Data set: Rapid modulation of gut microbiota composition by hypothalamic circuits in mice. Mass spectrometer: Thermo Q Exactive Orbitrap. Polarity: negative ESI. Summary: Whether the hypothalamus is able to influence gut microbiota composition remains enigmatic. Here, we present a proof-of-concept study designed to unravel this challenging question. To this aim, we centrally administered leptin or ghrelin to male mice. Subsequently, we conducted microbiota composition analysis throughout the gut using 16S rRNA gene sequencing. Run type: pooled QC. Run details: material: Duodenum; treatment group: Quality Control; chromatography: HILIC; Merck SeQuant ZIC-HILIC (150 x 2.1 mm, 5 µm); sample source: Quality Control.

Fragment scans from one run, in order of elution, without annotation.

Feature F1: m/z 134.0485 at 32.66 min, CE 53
ProductMz,Rel. Int.
91.9885,0.553
91.9935,0.554
92.0625,0.447
134.0487,1.000

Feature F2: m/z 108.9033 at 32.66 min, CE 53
ProductMz,Rel. Int.
55.4800,0.892
70.6359,0.860
80.5562,0.843
84.3273,1.000
90.6848,0.838

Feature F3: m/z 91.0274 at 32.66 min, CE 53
ProductMz,Rel. Int.
73.4031,1.000
74.9106,0.809

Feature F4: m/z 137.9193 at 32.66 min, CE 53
ProductMz,Rel. Int.
52.2610,0.127
61.9884,1.000
81.8658,0.142

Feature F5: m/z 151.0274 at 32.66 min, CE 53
ProductMz,Rel. Int.
56.8393,0.596
91.9919,1.000
101.7480,0.756

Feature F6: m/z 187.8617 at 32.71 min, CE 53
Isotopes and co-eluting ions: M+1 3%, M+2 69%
ProductMz,Rel. Int.
61.9884,1.000
91.9923,0.194
110.8519,0.127
141.8694,0.589
159.8799,0.457

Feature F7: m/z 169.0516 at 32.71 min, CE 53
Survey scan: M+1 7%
ProductMz,Rel. Int.
83.0146,1.000
85.0302,0.702
159.1037,0.362
164.9986,0.397

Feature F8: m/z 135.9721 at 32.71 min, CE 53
ProductMz,Rel. Int.
56.7799,0.050
58.2555,0.044
61.9883,1.000
68.1888,0.051
82.2499,0.055
87.9261,0.048
90.3953,0.051
135.9721,0.144

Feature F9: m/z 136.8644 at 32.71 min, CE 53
ProductMz,Rel. Int.
54.0655,0.163
65.9988,0.305
66.0771,0.162
79.9577,0.299
136.8638,1.000

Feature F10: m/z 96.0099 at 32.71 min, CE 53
ProductMz,Rel. Int.
50.0034,0.440
68.0142,1.000
91.9900,0.346
91.9952,0.147
96.0101,0.287

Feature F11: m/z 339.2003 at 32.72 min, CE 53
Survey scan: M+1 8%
ProductMz,Rel. Int.
61.9884,0.218
75.0811,0.205
79.9579,0.626
91.9927,0.397
101.0105,0.212
108.0660,0.191
113.0877,0.192
119.0517,0.772
123.0849,0.217
124.1307,0.232
151.9364,0.262
183.0136,1.000
240.0261,0.262
339.2018,0.328

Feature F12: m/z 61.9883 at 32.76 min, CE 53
ProductMz,Rel. Int.
61.9883,1.000

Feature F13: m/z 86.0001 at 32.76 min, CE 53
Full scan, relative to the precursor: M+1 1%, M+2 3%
ProductMz,Rel. Int.
54.0787,0.045
54.1125,0.041
57.1870,0.042
60.4035,0.041
73.1694,0.047
83.1185,0.050
86.0002,1.000

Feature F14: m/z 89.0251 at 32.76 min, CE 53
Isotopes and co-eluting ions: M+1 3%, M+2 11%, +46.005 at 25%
ProductMz,Rel. Int.
50.4439,0.088
50.6276,0.082
57.4062,0.083
68.6366,0.087
83.4236,0.096
89.0253,1.000

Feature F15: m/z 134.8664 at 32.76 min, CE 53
ProductMz,Rel. Int.
65.0145,0.146
92.0264,0.287
99.9272,0.085
134.8669,1.000

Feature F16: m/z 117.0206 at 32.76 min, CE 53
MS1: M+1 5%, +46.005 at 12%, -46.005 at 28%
ProductMz,Rel. Int.
61.9940,0.127
73.0297,1.000
99.9268,0.660
117.0210,0.256

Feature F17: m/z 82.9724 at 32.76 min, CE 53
ProductMz,Rel. Int.
53.3860,0.706
56.1765,0.807
58.4294,0.956
65.6085,0.898
66.7276,1.000
69.3116,0.821
70.8357,0.746
71.8664,0.785
76.8603,0.847

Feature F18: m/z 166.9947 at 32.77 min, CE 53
ProductMz,Rel. Int.
51.8835,0.122
53.6857,0.143
61.3885,0.161
68.3855,0.175
68.9958,1.000
88.3328,0.167
91.9890,0.226
142.1449,0.167
164.3605,0.177

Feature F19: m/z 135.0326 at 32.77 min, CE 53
ProductMz,Rel. Int.
65.0145,0.340
91.9894,0.286
91.9939,0.278
92.0261,1.000
108.1078,0.212
115.1152,0.229
135.0325,0.523

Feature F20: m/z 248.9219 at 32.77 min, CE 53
ProductMz,Rel. Int.
61.9883,0.340
91.9914,0.735
99.9269,1.000
120.0913,0.312
131.1074,0.276
223.2566,0.365

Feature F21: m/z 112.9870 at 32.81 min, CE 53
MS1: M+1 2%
ProductMz,Rel. Int.
68.9959,1.000
112.9871,0.040

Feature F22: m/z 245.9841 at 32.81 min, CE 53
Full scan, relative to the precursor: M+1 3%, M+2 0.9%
ProductMz,Rel. Int.
61.9884,1.000

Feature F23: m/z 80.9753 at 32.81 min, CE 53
ProductMz,Rel. Int.
53.0861,1.000
69.6074,0.994

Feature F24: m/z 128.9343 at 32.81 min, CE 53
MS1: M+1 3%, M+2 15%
ProductMz,Rel. Int.
84.9436,1.000
121.6095,0.095

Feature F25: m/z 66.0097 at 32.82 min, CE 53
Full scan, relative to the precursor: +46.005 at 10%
ProductMz,Rel. Int.
60.7256,0.011
61.8506,0.011
62.9764,0.011
64.4596,0.012
66.0098,1.000

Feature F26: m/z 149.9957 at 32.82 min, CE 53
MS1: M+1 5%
ProductMz,Rel. Int.
78.0619,0.854
91.9919,1.000
92.9290,0.811
93.8616,0.578

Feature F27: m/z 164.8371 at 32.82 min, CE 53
ProductMz,Rel. Int.
61.9884,1.000
63.0258,0.215
88.0241,0.239
91.9897,0.603

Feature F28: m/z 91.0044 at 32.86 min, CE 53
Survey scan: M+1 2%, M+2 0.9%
ProductMz,Rel. Int.
51.5007,1.000
56.0667,0.897
56.5337,0.962
81.1707,0.982

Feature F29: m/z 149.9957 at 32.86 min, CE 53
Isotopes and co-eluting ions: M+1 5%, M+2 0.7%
ProductMz,Rel. Int.
91.9899,0.197
106.0058,0.455
141.8126,0.182
149.9959,1.000

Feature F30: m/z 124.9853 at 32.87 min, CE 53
ProductMz,Rel. Int.
61.9884,1.000
96.9612,0.076
100.4745,0.040

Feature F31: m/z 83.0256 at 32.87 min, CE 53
ProductMz,Rel. Int.
54.0646,0.076
68.0189,0.085
69.9689,0.084
83.0256,1.000

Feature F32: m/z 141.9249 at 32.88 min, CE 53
ProductMz,Rel. Int.
61.9883,0.226
91.9915,0.294
99.9269,1.000
109.9355,0.290

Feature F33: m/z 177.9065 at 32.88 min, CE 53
ProductMz,Rel. Int.
52.3662,0.170
61.9884,1.000
109.1517,0.129
122.3690,0.130
125.4737,0.141
130.4821,0.161
133.7778,0.132
134.7043,0.137
151.6955,0.178
155.6885,0.128
158.7140,0.132

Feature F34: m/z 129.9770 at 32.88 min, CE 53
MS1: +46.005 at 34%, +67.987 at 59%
ProductMz,Rel. Int.
61.9883,1.000
64.6052,0.102
65.6071,0.098
80.4351,0.099
83.9552,0.107
91.9926,0.148
95.4394,0.113
103.6773,0.117

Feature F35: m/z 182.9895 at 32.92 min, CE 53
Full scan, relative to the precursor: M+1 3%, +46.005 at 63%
ProductMz,Rel. Int.
68.9959,1.000
112.9870,0.281

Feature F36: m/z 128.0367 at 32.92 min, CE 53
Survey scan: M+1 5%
ProductMz,Rel. Int.
58.3926,0.137
63.0153,0.114
67.4043,0.126
71.2583,0.137
71.7018,0.170
92.6620,0.139
128.0367,1.000

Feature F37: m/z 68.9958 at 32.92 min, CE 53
ProductMz,Rel. Int.
50.0171,1.000
64.4140,0.812

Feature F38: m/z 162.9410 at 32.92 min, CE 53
ProductMz,Rel. Int.
61.9883,1.000

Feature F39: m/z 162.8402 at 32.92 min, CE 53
ProductMz,Rel. Int.
61.9884,1.000
162.8404,0.140

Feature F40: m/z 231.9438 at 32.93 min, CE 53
ProductMz,Rel. Int.
61.9883,1.000
91.9899,0.066
99.9268,0.100
110.0101,0.044
190.8162,0.045
195.0370,0.044
195.1418,0.059

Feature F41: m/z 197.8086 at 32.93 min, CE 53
ProductMz,Rel. Int.
54.9222,0.254
61.9884,1.000
91.9882,0.242
91.9930,0.361
162.8406,0.488

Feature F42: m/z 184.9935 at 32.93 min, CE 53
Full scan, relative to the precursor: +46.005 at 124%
ProductMz,Rel. Int.
57.9347,0.120
68.9958,1.000
71.0374,0.117
91.9934,0.166
114.9914,0.289
138.1088,0.129
146.8888,0.150

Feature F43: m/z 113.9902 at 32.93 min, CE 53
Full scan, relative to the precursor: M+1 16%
ProductMz,Rel. Int.
67.8061,0.449
68.9960,1.000
69.9993,0.818
86.7428,0.484
98.4812,0.439

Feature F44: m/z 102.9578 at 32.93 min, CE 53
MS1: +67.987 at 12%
ProductMz,Rel. Int.
58.6350,0.509
59.8130,0.403
61.9884,1.000
62.3573,0.534
63.6357,0.494
71.3153,0.510
74.8853,0.558
81.4482,0.511
97.0271,0.458

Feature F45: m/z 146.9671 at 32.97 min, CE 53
ProductMz,Rel. Int.
61.9883,1.000

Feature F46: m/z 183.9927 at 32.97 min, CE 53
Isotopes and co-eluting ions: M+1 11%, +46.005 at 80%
ProductMz,Rel. Int.
68.9958,1.000
69.9992,0.483
112.9870,0.094
113.9903,0.248

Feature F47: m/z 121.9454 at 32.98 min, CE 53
ProductMz,Rel. Int.
61.9884,1.000

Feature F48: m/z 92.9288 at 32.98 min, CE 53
ProductMz,Rel. Int.
62.0751,0.154
64.0066,0.233
65.0145,1.000
65.9988,0.352
91.0538,0.163
92.9290,0.741

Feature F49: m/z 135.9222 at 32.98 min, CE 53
ProductMz,Rel. Int.
55.9438,0.042
57.0497,0.043
61.9883,1.000
91.9913,0.101

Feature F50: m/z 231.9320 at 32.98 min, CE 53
ProductMz,Rel. Int.
61.9884,1.000
91.9917,0.098
99.9272,0.129
113.9609,0.046

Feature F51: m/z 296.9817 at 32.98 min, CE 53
ProductMz,Rel. Int.
68.9959,1.000
79.9581,0.178
91.0578,0.135
91.9887,0.220
91.9936,0.228
119.0519,0.277
183.0129,0.518

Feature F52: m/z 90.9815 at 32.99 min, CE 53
ProductMz,Rel. Int.
51.4785,0.809
54.9797,0.867
65.8795,1.000
70.3176,0.908
81.4963,0.962

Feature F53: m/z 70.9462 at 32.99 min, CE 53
ProductMz,Rel. Int.
59.2561,1.000
